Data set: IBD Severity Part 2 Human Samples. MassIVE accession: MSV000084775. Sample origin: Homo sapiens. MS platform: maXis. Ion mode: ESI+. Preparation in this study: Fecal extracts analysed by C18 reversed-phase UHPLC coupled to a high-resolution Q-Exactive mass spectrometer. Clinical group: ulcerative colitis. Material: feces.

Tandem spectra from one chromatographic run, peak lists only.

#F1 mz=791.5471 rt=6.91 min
{"mzs": [791.549, 774.543, 755.530, 469.281, 453.277, 452.275, 451.275, 435.263, 434.265, 433.263, 416.252, 415.250, 359.296, 357.276], "intensities": [0.92, 0.03, 0.04, 0.03, 0.07, 0.29, 1.00, 0.03, 0.20, 0.60, 0.11, 0.41, 0.07, 0.03]}

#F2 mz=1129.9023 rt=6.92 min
{"mzs": [755.610, 754.606, 753.603, 736.595, 735.592, 717.582, 361.300, 360.297, 359.294, 341.283], "intensities": [0.02, 0.06, 0.12, 0.03, 0.06, 0.02, 0.03, 0.26, 1.00, 0.08]}

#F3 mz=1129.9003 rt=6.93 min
{"mzs": [754.606, 753.604, 736.596, 735.593, 717.583, 361.300, 360.297, 359.294, 342.286, 341.283], "intensities": [0.05, 0.10, 0.03, 0.06, 0.02, 0.03, 0.26, 1.00, 0.02, 0.09]}

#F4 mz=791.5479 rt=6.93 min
{"mzs": [791.550, 774.543, 773.537, 756.525, 755.531, 453.276, 452.276, 451.273, 434.266, 433.262, 416.256, 415.253, 360.297, 359.292], "intensities": [0.73, 0.02, 0.04, 0.02, 0.06, 0.03, 0.28, 1.00, 0.09, 0.45, 0.10, 0.26, 0.04, 0.15]}

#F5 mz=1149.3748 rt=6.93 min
{"mzs": [776.588, 775.584, 774.581, 774.081, 773.578, 773.079, 772.576, 764.071, 763.569, 588.437, 587.937, 587.435, 400.290, 399.286], "intensities": [0.24, 0.52, 0.08, 0.19, 0.43, 0.84, 0.86, 0.07, 0.08, 0.08, 0.17, 0.24, 0.21, 1.00]}

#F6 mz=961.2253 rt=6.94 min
{"mzs": [773.578, 773.078, 772.577, 763.573, 737.060, 736.556, 587.937, 587.437, 557.913, 557.413, 400.291, 399.286, 360.297, 359.293], "intensities": [0.23, 0.38, 0.40, 0.15, 0.22, 0.23, 0.46, 0.54, 0.14, 0.14, 0.26, 1.00, 0.14, 0.59]}

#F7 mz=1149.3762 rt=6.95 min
{"mzs": [960.731, 777.589, 776.593, 775.585, 774.082, 773.580, 773.077, 772.576, 764.075, 763.575, 587.939, 587.437, 400.289, 399.286], "intensities": [0.06, 0.06, 0.26, 0.55, 0.13, 0.33, 0.58, 0.55, 0.07, 0.07, 0.12, 0.16, 0.19, 1.00]}

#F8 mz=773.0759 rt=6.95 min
{"mzs": [756.532, 755.531, 401.292, 400.289, 399.286, 394.333, 360.298, 359.294, 341.283], "intensities": [0.02, 0.05, 0.03, 0.19, 1.00, 0.03, 0.05, 0.17, 0.03]}

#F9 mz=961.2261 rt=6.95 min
{"mzs": [773.580, 773.078, 772.578, 763.575, 737.058, 736.558, 588.439, 587.939, 587.435, 557.412, 400.292, 399.286, 360.297, 359.293], "intensities": [0.21, 0.60, 0.49, 0.17, 0.28, 0.31, 0.21, 0.36, 0.38, 0.18, 0.24, 1.00, 0.18, 0.78]}

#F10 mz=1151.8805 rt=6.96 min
{"mzs": [777.590, 776.588, 775.584, 774.079, 773.580, 773.078, 772.578, 764.073, 763.570, 587.939, 587.434, 400.289, 399.286, 359.295], "intensities": [0.09, 0.19, 0.42, 0.11, 0.19, 0.45, 0.35, 0.04, 0.04, 0.06, 0.10, 0.24, 1.00, 0.06]}

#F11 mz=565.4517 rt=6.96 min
{"mzs": [563.380, 451.277, 360.295, 359.293, 342.289, 341.282, 323.272, 263.199, 205.157, 203.182, 195.138, 163.145, 159.114, 149.132], "intensities": [0.07, 0.08, 0.35, 1.00, 0.10, 0.22, 0.15, 0.10, 0.09, 0.08, 0.18, 0.09, 0.05, 0.09]}

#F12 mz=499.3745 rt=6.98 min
{"mzs": [499.378, 497.357, 469.363, 452.274, 451.273, 434.268, 433.261, 416.254, 415.251, 398.247, 397.241, 187.146, 124.037], "intensities": [0.31, 0.04, 0.06, 0.18, 1.00, 0.14, 0.66, 0.09, 0.46, 0.03, 0.23, 0.03, 0.05]}

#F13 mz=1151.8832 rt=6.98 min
{"mzs": [776.589, 775.582, 773.588, 773.090, 772.581, 737.560, 737.063, 557.412, 401.288, 400.289, 399.286, 360.298, 359.293, 357.272], "intensities": [0.03, 0.06, 0.02, 0.03, 0.06, 0.03, 0.04, 0.04, 0.03, 0.26, 1.00, 0.04, 0.12, 0.03]}

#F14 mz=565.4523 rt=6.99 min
{"mzs": [563.393, 563.355, 562.364, 527.326, 360.297, 359.294, 341.279, 323.269, 249.180, 223.167, 195.137, 149.134, 135.117, 109.100], "intensities": [0.13, 0.11, 0.12, 0.06, 0.32, 1.00, 0.19, 0.23, 0.12, 0.09, 0.11, 0.06, 0.08, 0.06]}

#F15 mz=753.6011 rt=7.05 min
{"mzs": [376.289, 375.287, 359.289, 358.280, 357.278, 341.286, 340.270, 339.264, 249.182, 229.161, 223.165, 217.195, 149.132, 147.114], "intensities": [0.12, 0.33, 0.23, 0.56, 1.00, 0.09, 0.09, 0.28, 0.07, 0.11, 0.08, 0.06, 0.07, 0.13]}

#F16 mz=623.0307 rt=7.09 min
{"mzs": [623.032, 558.017, 541.013, 540.007, 477.989, 475.992, 457.981, 455.985, 415.970, 413.976, 393.974, 373.961, 351.958, 331.952], "intensities": [1.00, 0.26, 0.12, 0.78, 0.40, 0.12, 0.06, 0.14, 0.14, 0.11, 0.12, 0.06, 0.09, 0.06]}

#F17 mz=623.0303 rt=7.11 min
{"mzs": [623.031, 558.016, 540.005, 478.986, 477.989, 475.993, 455.989, 415.977, 413.971, 395.969, 393.973, 351.960, 331.952, 329.958], "intensities": [1.00, 0.28, 0.85, 0.06, 0.28, 0.16, 0.12, 0.12, 0.10, 0.06, 0.10, 0.07, 0.11, 0.06]}

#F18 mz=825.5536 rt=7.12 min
{"mzs": [825.556, 747.037, 628.242, 560.623, 539.319, 529.311, 528.339, 525.328, 525.272, 523.277, 521.317, 503.304, 467.305, 357.227], "intensities": [1.00, 0.05, 0.06, 0.07, 0.06, 0.10, 0.05, 0.06, 0.06, 0.08, 0.08, 0.05, 0.06, 0.06]}

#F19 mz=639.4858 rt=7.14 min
{"mzs": [639.486, 376.245, 375.241, 359.235, 358.234, 357.230, 340.224, 339.220, 322.211, 321.210], "intensities": [0.29, 0.10, 0.47, 0.03, 0.20, 1.00, 0.13, 0.73, 0.02, 0.10]}

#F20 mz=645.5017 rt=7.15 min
{"mzs": [625.495, 379.236, 361.222, 347.272, 346.270, 346.240, 345.238, 343.212], "intensities": [0.02, 0.02, 0.06, 0.06, 0.19, 0.19, 1.00, 0.04]}

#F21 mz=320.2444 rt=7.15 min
{"mzs": [265.248, 247.237, 209.186, 149.132, 135.112, 125.094, 121.099, 109.100, 107.082, 95.082, 84.957, 83.084, 81.069, 69.069], "intensities": [0.74, 0.42, 0.46, 0.62, 0.53, 1.00, 0.48, 0.86, 0.74, 0.66, 0.43, 0.71, 0.92, 0.67]}

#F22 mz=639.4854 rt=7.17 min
{"mzs": [639.487, 376.244, 375.241, 359.234, 358.234, 357.230, 340.223, 339.220, 322.212, 321.210], "intensities": [0.26, 0.10, 0.47, 0.03, 0.21, 1.00, 0.14, 0.64, 0.03, 0.10]}

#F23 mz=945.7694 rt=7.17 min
{"mzs": [645.503, 644.492, 643.479, 642.494, 641.494, 640.490, 639.484, 375.245, 357.234, 347.241, 346.241, 345.237], "intensities": [0.03, 0.02, 0.07, 0.08, 0.24, 0.23, 0.08, 0.02, 0.03, 0.02, 0.15, 1.00]}

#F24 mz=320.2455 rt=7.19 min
{"mzs": [265.255, 247.239, 235.131, 177.164, 163.148, 161.132, 139.109, 133.099, 125.095, 121.100, 109.100, 97.106, 95.085, 69.071], "intensities": [0.47, 0.42, 0.49, 1.00, 0.59, 0.46, 0.70, 0.44, 0.59, 0.60, 0.46, 0.46, 0.86, 0.44]}

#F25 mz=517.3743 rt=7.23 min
{"mzs": [517.372, 452.326, 445.263, 321.210, 313.135, 251.026, 217.156, 176.990, 159.113, 139.111, 135.081, 133.102, 131.086, 119.084], "intensities": [1.00, 0.04, 0.07, 0.04, 0.05, 0.10, 0.04, 0.06, 0.04, 0.05, 0.04, 0.04, 0.04, 0.04]}

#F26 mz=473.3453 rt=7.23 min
{"mzs": [473.345, 471.337, 397.264, 361.202, 358.240, 357.236, 345.240, 339.218, 159.117, 131.082, 121.103, 117.069], "intensities": [1.00, 0.03, 0.04, 0.03, 0.04, 0.08, 0.10, 0.10, 0.04, 0.03, 0.05, 0.04]}

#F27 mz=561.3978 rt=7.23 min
{"mzs": [561.396, 559.396, 559.348, 558.385, 537.306, 521.309, 318.207, 309.199, 279.233, 80.946], "intensities": [1.00, 0.22, 0.04, 0.10, 0.04, 0.03, 0.04, 0.04, 0.03, 0.03]}

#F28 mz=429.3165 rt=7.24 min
{"mzs": [429.321, 357.226, 340.221, 339.221, 322.211, 321.217, 297.146, 224.074, 179.104, 165.088, 161.129, 151.075, 123.081], "intensities": [1.00, 0.18, 0.28, 0.38, 0.10, 0.13, 0.06, 0.06, 0.06, 0.06, 0.05, 0.08, 0.05]}

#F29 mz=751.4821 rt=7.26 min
{"mzs": [751.485, 173.103], "intensities": [1.00, 0.05]}

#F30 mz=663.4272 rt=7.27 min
{"mzs": [663.429, 661.401, 660.465, 644.451, 632.434, 610.611, 605.421, 570.585, 89.060], "intensities": [1.00, 0.01, 0.01, 0.01, 0.01, 0.01, 0.01, 0.01, 0.01]}

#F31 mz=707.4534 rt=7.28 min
{"mzs": [707.456, 705.488, 672.464, 628.807, 447.257, 267.105, 178.117], "intensities": [1.00, 0.03, 0.03, 0.03, 0.04, 0.03, 0.03]}

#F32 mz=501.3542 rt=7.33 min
{"mzs": [501.353, 499.369, 499.329, 478.222, 355.213, 338.220, 337.221, 237.109, 189.164, 121.099], "intensities": [1.00, 0.15, 0.08, 0.05, 0.12, 0.04, 0.07, 0.04, 0.05, 0.05]}

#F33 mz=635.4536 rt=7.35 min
{"mzs": [635.456, 633.417, 632.460, 375.228, 374.229, 373.225, 357.222, 356.220, 355.215, 338.209, 337.205, 321.239], "intensities": [0.40, 0.23, 0.03, 0.02, 0.11, 0.65, 0.04, 0.19, 1.00, 0.07, 0.47, 0.04]}

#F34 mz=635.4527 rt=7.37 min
{"mzs": [635.453, 633.418, 632.471, 575.401, 374.228, 373.223, 356.219, 355.214, 343.220, 338.209, 337.205, 321.238, 278.146, 107.085], "intensities": [0.25, 0.64, 0.03, 0.03, 0.12, 0.49, 0.16, 1.00, 0.05, 0.09, 0.47, 0.06, 0.02, 0.03]}

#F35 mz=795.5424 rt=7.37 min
{"mzs": [795.544, 793.527, 657.427, 501.293, 499.287, 405.241, 343.221, 181.084], "intensities": [1.00, 0.06, 0.04, 0.05, 0.04, 0.04, 0.06, 0.06]}

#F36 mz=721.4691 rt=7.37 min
{"mzs": [721.474, 719.421, 657.447, 343.220], "intensities": [1.00, 0.09, 0.04, 0.10]}

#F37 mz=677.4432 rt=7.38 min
{"mzs": [677.446, 619.436, 434.268, 381.232, 355.218, 344.221, 343.219], "intensities": [1.00, 0.03, 0.03, 0.03, 0.04, 0.05, 0.12]}

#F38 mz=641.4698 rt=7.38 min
{"mzs": [639.390, 623.317, 597.332, 570.424, 416.214, 377.220, 374.222, 359.212, 345.231, 344.228, 343.222, 304.902], "intensities": [0.11, 0.06, 0.09, 0.08, 0.06, 0.05, 0.07, 0.11, 0.09, 0.14, 1.00, 0.06]}

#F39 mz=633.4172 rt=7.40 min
{"mzs": [633.417, 631.466, 575.410, 374.226, 373.226, 355.216, 347.267, 337.200, 123.118, 121.097, 119.085, 81.068], "intensities": [1.00, 0.05, 0.04, 0.05, 0.06, 0.14, 0.02, 0.04, 0.02, 0.02, 0.03, 0.03]}

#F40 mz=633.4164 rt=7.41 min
{"mzs": [633.420, 631.452, 630.436, 617.427, 589.321, 576.415, 575.409, 356.220, 355.216, 337.208, 321.237], "intensities": [1.00, 0.04, 0.02, 0.02, 0.03, 0.02, 0.05, 0.03, 0.05, 0.04, 0.04]}

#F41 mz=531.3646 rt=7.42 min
{"mzs": [531.365, 529.346, 515.367, 496.334, 431.241, 413.225, 405.192, 346.271, 309.196, 263.203, 207.185, 133.085, 99.079], "intensities": [1.00, 0.19, 0.05, 0.05, 0.05, 0.07, 0.04, 0.05, 0.05, 0.06, 0.05, 0.05, 0.05]}

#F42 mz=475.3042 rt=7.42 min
{"mzs": [475.306, 473.353, 473.315, 472.356, 472.294, 455.357, 437.340, 398.174, 343.228, 283.167, 177.113, 166.088, 165.089, 97.100], "intensities": [1.00, 0.09, 0.10, 0.05, 0.05, 0.05, 0.05, 0.04, 0.04, 0.04, 0.05, 0.05, 0.06, 0.05]}

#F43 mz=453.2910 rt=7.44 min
{"mzs": [453.293, 451.253, 450.293, 437.228, 89.058], "intensities": [1.00, 0.04, 0.06, 0.04, 0.05]}

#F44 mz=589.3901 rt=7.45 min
{"mzs": [589.390, 587.390, 586.411, 565.326, 554.353, 553.354, 535.351, 531.387, 529.314, 461.299, 369.011, 343.164, 109.100, 107.089], "intensities": [1.00, 0.09, 0.06, 0.07, 0.08, 0.11, 0.08, 0.08, 0.05, 0.06, 0.06, 0.14, 0.05, 0.08]}

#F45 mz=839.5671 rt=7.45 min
{"mzs": [839.570, 547.351, 177.113, 133.080], "intensities": [1.00, 0.02, 0.06, 0.02]}

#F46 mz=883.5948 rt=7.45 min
{"mzs": [883.597, 585.384], "intensities": [1.00, 0.04]}

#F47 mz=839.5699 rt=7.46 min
{"mzs": [839.572, 636.394], "intensities": [1.00, 0.02]}

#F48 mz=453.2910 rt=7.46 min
{"mzs": [453.293, 451.252, 450.790, 383.240, 339.292, 305.246, 300.308, 109.098, 81.071], "intensities": [1.00, 0.06, 0.06, 0.05, 0.09, 0.06, 0.06, 0.06, 0.06]}

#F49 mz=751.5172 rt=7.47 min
{"mzs": [751.517, 732.509, 716.503, 609.437, 608.440, 591.427, 590.422, 538.365, 497.165, 471.352, 436.857], "intensities": [1.00, 0.02, 0.02, 0.02, 0.03, 0.06, 0.07, 0.02, 0.02, 0.02, 0.02]}

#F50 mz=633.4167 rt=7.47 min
{"mzs": [633.417, 631.461, 630.441, 337.229], "intensities": [1.00, 0.11, 0.10, 0.04]}

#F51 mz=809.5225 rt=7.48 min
{"mzs": [809.521, 743.108, 414.284, 273.182, 262.923], "intensities": [1.00, 0.04, 0.04, 0.04, 0.04]}

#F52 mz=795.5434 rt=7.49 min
{"mzs": [795.543, 764.597, 444.822, 89.057], "intensities": [1.00, 0.01, 0.01, 0.01]}

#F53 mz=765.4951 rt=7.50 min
{"mzs": [765.500], "intensities": [1.00]}

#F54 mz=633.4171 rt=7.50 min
{"mzs": [633.419, 631.455, 630.457, 575.411, 257.119, 149.128], "intensities": [1.00, 0.12, 0.04, 0.04, 0.03, 0.03]}

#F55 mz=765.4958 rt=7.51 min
{"mzs": [765.500, 763.478, 729.472, 519.909, 391.937], "intensities": [1.00, 0.08, 0.05, 0.06, 0.05]}

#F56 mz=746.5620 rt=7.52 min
{"mzs": [744.458, 743.450, 547.331, 518.895, 309.189, 177.112, 90.975, 89.057], "intensities": [0.45, 1.00, 0.30, 0.18, 0.22, 0.36, 0.20, 0.26]}

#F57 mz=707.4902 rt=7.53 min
{"mzs": [707.493, 705.486, 537.278, 429.238, 405.252, 357.272, 95.082], "intensities": [1.00, 0.01, 0.01, 0.01, 0.01, 0.01, 0.01]}

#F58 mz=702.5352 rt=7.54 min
{"mzs": [700.441, 699.429, 699.358, 671.337, 503.308, 448.992, 435.309, 221.134, 133.084, 89.059], "intensities": [0.31, 1.00, 0.10, 0.10, 0.23, 0.10, 0.10, 0.09, 0.72, 0.11]}

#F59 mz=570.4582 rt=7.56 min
{"mzs": [551.398, 533.834, 283.171, 177.110, 167.105, 133.085, 104.045, 103.037, 89.058], "intensities": [0.33, 0.28, 0.48, 0.55, 0.30, 1.00, 0.29, 0.36, 0.82]}

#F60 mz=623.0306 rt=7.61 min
{"mzs": [623.033, 621.451, 620.445, 619.440, 558.016, 541.013, 540.005, 477.990, 475.995, 455.985, 415.973, 413.977, 393.969, 351.957], "intensities": [1.00, 0.08, 0.14, 0.26, 0.28, 0.12, 0.85, 0.38, 0.21, 0.16, 0.09, 0.13, 0.22, 0.11]}
